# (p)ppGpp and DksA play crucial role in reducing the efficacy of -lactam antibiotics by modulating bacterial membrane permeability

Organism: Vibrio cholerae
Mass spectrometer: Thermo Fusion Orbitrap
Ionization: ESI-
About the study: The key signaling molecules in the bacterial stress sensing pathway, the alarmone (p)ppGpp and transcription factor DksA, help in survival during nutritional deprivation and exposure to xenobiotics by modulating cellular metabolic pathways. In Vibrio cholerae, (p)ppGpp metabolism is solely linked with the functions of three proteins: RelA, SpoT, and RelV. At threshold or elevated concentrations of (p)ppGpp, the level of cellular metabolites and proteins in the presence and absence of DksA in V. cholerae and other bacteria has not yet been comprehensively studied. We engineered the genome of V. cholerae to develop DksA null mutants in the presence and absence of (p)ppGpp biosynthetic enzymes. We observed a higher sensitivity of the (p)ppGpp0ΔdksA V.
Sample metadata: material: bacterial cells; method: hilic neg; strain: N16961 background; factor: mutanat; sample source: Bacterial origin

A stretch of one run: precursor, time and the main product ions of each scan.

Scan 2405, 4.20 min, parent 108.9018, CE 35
> 70 %:
52.6930 / 54.4156 / 55.3879 / 71.6354 / 73.7637 / 99.5576

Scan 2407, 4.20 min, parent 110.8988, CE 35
> 70 %:
51.4576 / 53.6867 / 54.3505 / 64.7291 / 75.9953 / 83.7796 / 88.1801 / 91.6862

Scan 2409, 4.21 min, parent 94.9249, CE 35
> 70 %:
52.5525 / 61.9842 / 66.9690 / 74.6563 / 81.3338 / 89.5397

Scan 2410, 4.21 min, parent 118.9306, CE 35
> 70 %:
59.0135

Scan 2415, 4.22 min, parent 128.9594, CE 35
> 70 %:
52.4423 / 59.0135 / 59.2845 / 80.4026 / 88.2504 / 95.9493 / 97.7441 / 105.0756 / 110.3840 / 116.8202

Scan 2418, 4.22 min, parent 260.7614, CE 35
> 70 %:
110.8987
30–70 %:
108.9013 / 112.8957
10–30 %:
59.0771 / 92.9271 / 96.9595
≤ 10 %:
150.0131

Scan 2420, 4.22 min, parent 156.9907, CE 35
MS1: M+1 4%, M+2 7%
> 70 %:
59.0135

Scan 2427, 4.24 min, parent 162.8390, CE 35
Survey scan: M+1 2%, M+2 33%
> 70 %:
162.8387
30–70 %:
61.9878
10–30 %:
58.0102 / 61.0071 / 85.9127

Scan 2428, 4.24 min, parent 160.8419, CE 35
> 70 %:
160.8418
10–30 %:
59.0133 / 68.9481 / 84.0830 / 116.9281

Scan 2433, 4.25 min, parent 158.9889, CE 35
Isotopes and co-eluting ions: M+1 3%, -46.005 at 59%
> 70 %:
59.0135
≤ 10 %:
60.0167 / 61.0176 / 110.0222 / 116.9282

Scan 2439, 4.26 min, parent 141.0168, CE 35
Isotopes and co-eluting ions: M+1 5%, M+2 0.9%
> 70 %:
59.0135

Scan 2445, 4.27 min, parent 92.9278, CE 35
> 70 %:
59.0133 / 63.2585 / 65.0140 / 77.3061 / 79.6003 / 85.6503

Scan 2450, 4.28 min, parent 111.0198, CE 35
> 70 %:
111.0195
30–70 %:
52.1314 / 53.0496 / 57.7647 / 58.4386 / 67.6485 / 71.3740 / 71.6487 / 84.4905 / 103.2101

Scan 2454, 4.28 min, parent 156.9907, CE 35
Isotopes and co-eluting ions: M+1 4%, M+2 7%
> 70 %:
59.0135

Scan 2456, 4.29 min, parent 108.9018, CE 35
> 70 %:
63.0310 / 90.2432 / 93.7279 / 96.3205 / 102.4864

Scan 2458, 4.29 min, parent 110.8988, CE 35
> 70 %:
55.9667 / 63.4297 / 67.1653 / 69.1921 / 87.7204 / 89.5073 / 90.6049 / 95.1576

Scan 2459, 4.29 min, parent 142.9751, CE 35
> 70 %:
59.0135

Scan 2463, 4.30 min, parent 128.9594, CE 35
> 70 %:
53.0739 / 72.0028 / 110.8764 / 111.9133

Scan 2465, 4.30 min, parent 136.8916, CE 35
> 70 %:
136.8913
30–70 %:
93.0340 / 93.0453 / 99.9254
10–30 %:
54.9019 / 61.9879

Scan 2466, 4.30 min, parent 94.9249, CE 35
> 70 %:
52.0183 / 78.4912 / 79.0970 / 86.6412

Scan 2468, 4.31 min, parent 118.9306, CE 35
> 70 %:
59.0135

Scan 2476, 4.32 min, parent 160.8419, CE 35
> 70 %:
160.8419
10–30 %:
88.9747 / 114.1410 / 116.9280 / 117.0471 / 141.9028

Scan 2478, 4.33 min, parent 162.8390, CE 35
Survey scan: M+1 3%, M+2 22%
> 70 %:
162.8384
30–70 %:
61.9879
10–30 %:
55.3006 / 57.3626 / 57.6520 / 79.1846 / 112.7077 / 150.7305 / 151.5713 / 154.2166

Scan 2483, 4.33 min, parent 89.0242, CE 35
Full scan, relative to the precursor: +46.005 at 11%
> 70 %:
89.0239
10–30 %:
53.3237 / 54.6899 / 62.0077 / 62.5653 / 73.5595 / 75.8165

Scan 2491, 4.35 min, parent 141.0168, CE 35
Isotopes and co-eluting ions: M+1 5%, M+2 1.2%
> 70 %:
59.0135

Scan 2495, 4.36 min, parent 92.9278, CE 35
> 70 %:
65.0140
30–70 %:
50.4243 / 51.7950 / 59.0134 / 73.2857 / 75.2664 / 75.3720 / 75.6212 / 84.1832

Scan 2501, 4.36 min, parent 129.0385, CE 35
> 70 %:
57.0342 / 63.0414 / 101.8767 / 129.0380

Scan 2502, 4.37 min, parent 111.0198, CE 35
> 70 %:
111.0195
30–70 %:
51.0413 / 68.9846 / 75.0399 / 85.9196 / 88.0533 / 97.0172

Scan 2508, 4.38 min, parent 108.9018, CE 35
> 70 %:
52.8333 / 57.9926 / 60.4206 / 64.5244 / 64.7579 / 64.7746 / 68.6836 / 69.9091 / 87.3618

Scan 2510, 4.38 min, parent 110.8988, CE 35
> 70 %:
50.2573 / 53.0635 / 59.1763

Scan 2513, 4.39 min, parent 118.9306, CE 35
> 70 %:
59.0135

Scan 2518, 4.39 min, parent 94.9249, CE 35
> 70 %:
51.0721 / 54.7996 / 57.8217 / 66.6452 / 69.2727 / 73.3493

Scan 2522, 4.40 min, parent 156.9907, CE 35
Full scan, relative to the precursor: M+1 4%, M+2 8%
> 70 %:
59.0135

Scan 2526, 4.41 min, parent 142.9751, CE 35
> 70 %:
59.0135

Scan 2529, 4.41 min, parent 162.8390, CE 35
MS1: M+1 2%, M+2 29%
> 70 %:
162.8384
30–70 %:
61.9880
10–30 %:
65.0070 / 68.9494 / 153.1730

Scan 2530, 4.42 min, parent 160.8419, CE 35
> 70 %:
160.8419
10–30 %:
59.0134 / 116.0088 / 116.9281 / 133.1569 / 158.0516

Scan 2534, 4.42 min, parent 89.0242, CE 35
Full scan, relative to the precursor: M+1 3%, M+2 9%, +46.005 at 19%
> 70 %:
89.0239
30–70 %:
52.9227 / 53.0472

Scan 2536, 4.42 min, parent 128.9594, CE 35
> 70 %:
53.1850 / 54.4114 / 71.5449 / 90.5555 / 90.6008 / 103.6591 / 104.0720

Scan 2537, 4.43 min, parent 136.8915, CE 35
> 70 %:
136.8914
30–70 %:
93.0341 / 99.9252
10–30 %:
61.9880 / 93.0452

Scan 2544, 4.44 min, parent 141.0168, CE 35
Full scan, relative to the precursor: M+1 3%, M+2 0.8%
> 70 %:
59.0135

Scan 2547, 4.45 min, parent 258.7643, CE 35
> 70 %:
108.9015 / 110.8987
10–30 %:
59.0133 / 199.1693
≤ 10 %:
56.9023 / 69.0411 / 106.9083

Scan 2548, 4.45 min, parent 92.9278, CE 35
> 70 %:
65.0141
30–70 %:
62.9675 / 64.2858 / 69.2292

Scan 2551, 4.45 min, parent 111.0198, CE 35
> 70 %:
111.0193
30–70 %:
52.6921 / 52.8006 / 55.3763 / 57.2245 / 108.6150

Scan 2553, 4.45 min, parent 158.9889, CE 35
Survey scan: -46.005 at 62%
> 70 %:
59.0135
≤ 10 %:
60.0167 / 61.0176 / 63.0312 / 116.9282

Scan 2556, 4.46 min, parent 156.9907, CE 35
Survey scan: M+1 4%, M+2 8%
> 70 %:
59.0135

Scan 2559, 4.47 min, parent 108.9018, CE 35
> 70 %:
50.0070 / 53.4900 / 67.4287 / 67.8619 / 89.2413

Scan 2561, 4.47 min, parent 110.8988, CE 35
> 70 %:
51.1133 / 59.3797 / 71.1432 / 75.3752 / 80.7734 / 83.2500 / 84.6161 / 88.4906 / 107.1564
30–70 %:
67.0759

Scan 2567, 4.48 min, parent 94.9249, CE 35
> 70 %:
54.0515 / 57.0041 / 75.9626 / 87.8960

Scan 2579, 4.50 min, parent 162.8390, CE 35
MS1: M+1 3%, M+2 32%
> 70 %:
162.8386
10–30 %:
50.4508 / 61.9879 / 77.3837 / 82.8334 / 134.9072

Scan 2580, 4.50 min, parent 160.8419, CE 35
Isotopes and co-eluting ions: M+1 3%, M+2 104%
> 70 %:
160.8418
30–70 %:
59.0134
10–30 %:
54.9474 / 75.9134 / 85.9697 / 116.9279 / 157.0504

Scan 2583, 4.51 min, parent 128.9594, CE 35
> 70 %:
75.9691 / 93.9095

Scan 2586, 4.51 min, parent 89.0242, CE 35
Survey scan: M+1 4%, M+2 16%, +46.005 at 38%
> 70 %:
89.0239
30–70 %:
51.0567 / 71.3116 / 83.9300

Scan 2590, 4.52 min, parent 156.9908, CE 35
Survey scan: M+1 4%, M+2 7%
> 70 %:
59.0135

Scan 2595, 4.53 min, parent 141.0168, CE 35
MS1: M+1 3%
> 70 %:
59.0135

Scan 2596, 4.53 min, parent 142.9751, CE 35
> 70 %:
59.0135

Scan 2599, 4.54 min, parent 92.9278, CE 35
> 70 %:
64.0062 / 65.0140
30–70 %:
68.2939 / 69.1074 / 79.3207 / 79.7625 / 87.4200

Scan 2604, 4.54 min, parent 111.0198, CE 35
> 70 %:
56.7958 / 96.0623 / 111.0196

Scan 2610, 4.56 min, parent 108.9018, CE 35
> 70 %:
52.8936 / 54.5517 / 56.8394 / 72.5631 / 74.7398

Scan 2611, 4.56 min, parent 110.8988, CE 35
> 70 %:
60.2973 / 69.8130 / 75.0052 / 92.8534 / 92.8713 / 109.1970

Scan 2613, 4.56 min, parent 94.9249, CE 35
> 70 %:
50.5717 / 54.4509 / 83.2725 / 85.7458

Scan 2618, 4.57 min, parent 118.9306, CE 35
> 70 %:
59.0135

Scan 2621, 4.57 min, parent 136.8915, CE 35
> 70 %:
136.8913
30–70 %:
99.9253
10–30 %:
61.9879 / 93.0340 / 93.0453 / 128.9541

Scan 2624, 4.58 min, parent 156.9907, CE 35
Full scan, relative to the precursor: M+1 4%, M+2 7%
> 70 %:
59.0135

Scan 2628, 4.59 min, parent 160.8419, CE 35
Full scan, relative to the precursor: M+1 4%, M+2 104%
> 70 %:
160.8415
10–30 %:
52.9979 / 53.9332 / 59.0132 / 63.9259 / 65.0081 / 90.0433 / 112.1268 / 116.9281 / 151.0308

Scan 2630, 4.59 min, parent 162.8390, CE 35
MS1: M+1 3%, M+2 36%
> 70 %:
162.8385
10–30 %:
50.1427 / 51.1785 / 61.8340 / 62.1177 / 66.7235 / 75.2699 / 80.9535 / 106.4694 / 151.6064

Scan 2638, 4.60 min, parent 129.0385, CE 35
> 70 %:
129.0380
30–70 %:
50.5123 / 95.7885 / 119.4824 / 124.9693

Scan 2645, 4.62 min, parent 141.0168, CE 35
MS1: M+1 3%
> 70 %:
59.0135

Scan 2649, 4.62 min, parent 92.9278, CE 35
> 70 %:
59.0134 / 65.0142
30–70 %:
71.4799 / 85.3078 / 88.2843 / 90.1508 / 90.6413

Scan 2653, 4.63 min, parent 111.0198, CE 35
> 70 %:
51.1134 / 78.2160 / 79.8568 / 90.3739 / 111.0196
30–70 %:
71.1787

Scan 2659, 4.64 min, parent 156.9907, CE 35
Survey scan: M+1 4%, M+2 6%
> 70 %:
59.0135

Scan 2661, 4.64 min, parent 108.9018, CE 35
> 70 %:
51.0028 / 53.1795 / 57.2036 / 77.7670 / 79.4302 / 106.0951

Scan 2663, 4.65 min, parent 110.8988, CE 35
> 70 %:
50.3811 / 51.8799 / 55.8527 / 65.7605 / 67.0295 / 72.2391

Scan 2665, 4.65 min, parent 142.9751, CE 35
> 70 %:
59.0135

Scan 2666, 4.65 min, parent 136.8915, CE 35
> 70 %:
136.8915
30–70 %:
93.0340 / 99.9253
10–30 %:
62.9997 / 69.0611 / 76.8917 / 118.1061 / 127.1040

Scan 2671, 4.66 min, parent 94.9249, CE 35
> 70 %:
53.8634 / 54.7048 / 56.6871 / 58.8457 / 65.9193 / 75.9041 / 82.9544 / 83.5849

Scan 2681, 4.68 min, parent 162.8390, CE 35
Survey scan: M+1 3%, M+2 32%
> 70 %:
162.8387
10–30 %:
61.9878 / 65.9189 / 103.1111

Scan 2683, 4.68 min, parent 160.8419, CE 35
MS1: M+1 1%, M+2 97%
> 70 %:
160.8417
10–30 %:
50.2074 / 57.1210 / 59.0135 / 82.3232 / 85.3615 / 92.5952 / 103.2303 / 109.4570 / 137.8178

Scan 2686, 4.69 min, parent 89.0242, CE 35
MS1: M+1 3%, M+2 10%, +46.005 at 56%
> 70 %:
89.0239
10–30 %:
54.0064 / 67.0428 / 69.0532 / 80.9381

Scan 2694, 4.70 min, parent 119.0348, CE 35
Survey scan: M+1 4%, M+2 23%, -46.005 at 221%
> 70 %:
59.0135

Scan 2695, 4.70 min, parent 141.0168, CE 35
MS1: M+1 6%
> 70 %:
59.0135

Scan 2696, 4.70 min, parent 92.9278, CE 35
> 70 %:
65.0142
30–70 %:
66.9241 / 67.9674

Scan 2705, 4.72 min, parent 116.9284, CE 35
> 70 %:
73.0292
≤ 10 %:
99.0084

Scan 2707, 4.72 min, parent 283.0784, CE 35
> 70 %:
61.9880
30–70 %:
150.0417
10–30 %:
133.0151 / 134.0182 / 151.0257 / 151.0449
≤ 10 %:
108.0199 / 149.9771 / 150.0035 / 151.0385

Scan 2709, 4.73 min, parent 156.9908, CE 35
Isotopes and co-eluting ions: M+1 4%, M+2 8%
> 70 %:
59.0135

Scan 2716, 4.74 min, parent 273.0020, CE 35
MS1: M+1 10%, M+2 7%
> 70 %:
117.0189
30–70 %:
73.0292
≤ 10 %:
99.0084

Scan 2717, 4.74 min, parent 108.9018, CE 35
> 70 %:
52.1826 / 60.3430 / 71.0770 / 105.1771
30–70 %:
56.3792

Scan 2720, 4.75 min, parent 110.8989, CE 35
> 70 %:
53.3007 / 55.3959 / 60.2257
30–70 %:
76.4192

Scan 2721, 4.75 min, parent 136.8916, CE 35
> 70 %:
136.8913
30–70 %:
93.0340 / 99.9252
10–30 %:
61.9879 / 107.0172 / 121.9791
≤ 10 %:
74.9098

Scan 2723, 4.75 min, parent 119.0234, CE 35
> 70 %:
59.0135

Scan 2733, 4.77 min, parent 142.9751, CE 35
> 70 %:
59.0135

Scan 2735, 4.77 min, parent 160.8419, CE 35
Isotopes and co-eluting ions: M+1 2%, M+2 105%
> 70 %:
160.8418
10–30 %:
59.0134 / 99.1140 / 148.1655

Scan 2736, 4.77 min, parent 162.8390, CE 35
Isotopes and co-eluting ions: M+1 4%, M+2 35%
> 70 %:
162.8386
10–30 %:
73.0754 / 122.8794 / 132.0395 / 144.9660

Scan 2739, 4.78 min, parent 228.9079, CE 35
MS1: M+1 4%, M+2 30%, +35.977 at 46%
> 70 %:
154.9746
30–70 %:
130.0867
10–30 %:
139.1246 / 175.1367

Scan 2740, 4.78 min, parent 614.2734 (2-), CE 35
> 70 %:
253.2169
30–70 %:
346.0550
10–30 %:
78.9587 / 96.9693 / 108.9012 / 254.2204 / 255.2330 / 614.2719
≤ 10 %:
173.5545 / 347.0585

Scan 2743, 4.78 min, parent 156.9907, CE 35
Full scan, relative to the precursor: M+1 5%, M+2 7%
> 70 %:
59.0135

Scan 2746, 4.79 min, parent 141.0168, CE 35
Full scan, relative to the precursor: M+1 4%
> 70 %:
59.0135

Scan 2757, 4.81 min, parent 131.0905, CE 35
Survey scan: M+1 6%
> 70 %:
131.0899
30–70 %:
60.3357 / 60.7746 / 64.3345 / 74.5553 / 86.7741 / 90.4769 / 93.6732 / 117.4487

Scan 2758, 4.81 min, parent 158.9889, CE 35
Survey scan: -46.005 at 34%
> 70 %:
59.0135
≤ 10 %:
60.0167 / 61.0176 / 63.0816 / 149.9693 / 149.9790 / 149.9911 / 150.0100

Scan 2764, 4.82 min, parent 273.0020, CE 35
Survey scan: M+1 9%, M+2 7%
> 70 %:
117.0189
30–70 %:
73.0292
≤ 10 %:
99.0084

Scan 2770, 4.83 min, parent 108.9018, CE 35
> 70 %:
67.4829 / 72.0641 / 89.7095 / 95.5235 / 105.3632

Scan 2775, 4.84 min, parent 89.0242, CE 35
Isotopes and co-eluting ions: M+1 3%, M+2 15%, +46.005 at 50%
> 70 %:
89.0239
30–70 %:
56.7411 / 67.6245 / 73.6822

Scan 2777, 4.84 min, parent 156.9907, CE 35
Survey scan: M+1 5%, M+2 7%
> 70 %:
59.0135

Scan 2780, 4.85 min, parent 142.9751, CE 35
> 70 %:
59.0135

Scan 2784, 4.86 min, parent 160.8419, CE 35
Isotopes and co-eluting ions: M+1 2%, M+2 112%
> 70 %:
160.8417
10–30 %:
59.0134
≤ 10 %:
60.0167 / 71.0132

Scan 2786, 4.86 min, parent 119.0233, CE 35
> 70 %:
59.0135

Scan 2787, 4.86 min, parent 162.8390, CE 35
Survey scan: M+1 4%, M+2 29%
> 70 %:
162.8388
10–30 %:
55.1313 / 57.0276 / 59.5063 / 60.5941 / 71.8060 / 72.1726 / 80.2708 / 87.9337 / 113.5806

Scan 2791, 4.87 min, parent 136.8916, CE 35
> 70 %:
136.8913
30–70 %:
99.9251
10–30 %:
61.9878 / 79.8844 / 93.0340

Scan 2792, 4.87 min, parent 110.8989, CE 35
> 70 %:
50.2321 / 62.2038 / 73.2362

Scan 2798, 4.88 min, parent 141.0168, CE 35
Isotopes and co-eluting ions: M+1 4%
> 70 %:
59.0135

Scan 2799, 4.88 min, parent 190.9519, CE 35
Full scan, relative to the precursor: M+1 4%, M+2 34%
> 70 %:
73.0292 / 117.0189
≤ 10 %:
68.9736 / 99.0082

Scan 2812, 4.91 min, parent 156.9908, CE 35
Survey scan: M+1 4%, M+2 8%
> 70 %:
59.0135

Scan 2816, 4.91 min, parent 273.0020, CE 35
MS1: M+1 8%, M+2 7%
> 70 %:
117.0189
30–70 %:
73.0291
≤ 10 %:
99.0082

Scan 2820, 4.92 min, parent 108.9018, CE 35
> 70 %:
55.4678 / 60.6970 / 70.2886 / 70.8789

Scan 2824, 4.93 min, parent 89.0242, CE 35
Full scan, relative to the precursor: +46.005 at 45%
> 70 %:
89.0239
10–30 %:
51.0859 / 52.4762 / 53.2936 / 55.5879 / 64.3133 / 65.9440 / 66.5625 / 77.7421

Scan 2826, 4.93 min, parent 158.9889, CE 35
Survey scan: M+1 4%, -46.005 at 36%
> 70 %:
59.0135
≤ 10 %:
60.0167 / 61.0176 / 81.9582 / 104.9563 / 149.9805 / 149.9898 / 150.0070

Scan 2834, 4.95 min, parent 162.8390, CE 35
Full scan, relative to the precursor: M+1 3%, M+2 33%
> 70 %:
162.8386
≤ 10 %:
83.0797 / 109.9212 / 113.9900 / 143.0763

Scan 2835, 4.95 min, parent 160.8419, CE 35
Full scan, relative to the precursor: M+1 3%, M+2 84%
> 70 %:
160.8415
10–30 %:
59.0134 / 69.9728 / 71.0135 / 101.0606

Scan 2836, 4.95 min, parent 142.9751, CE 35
> 70 %:
59.0135
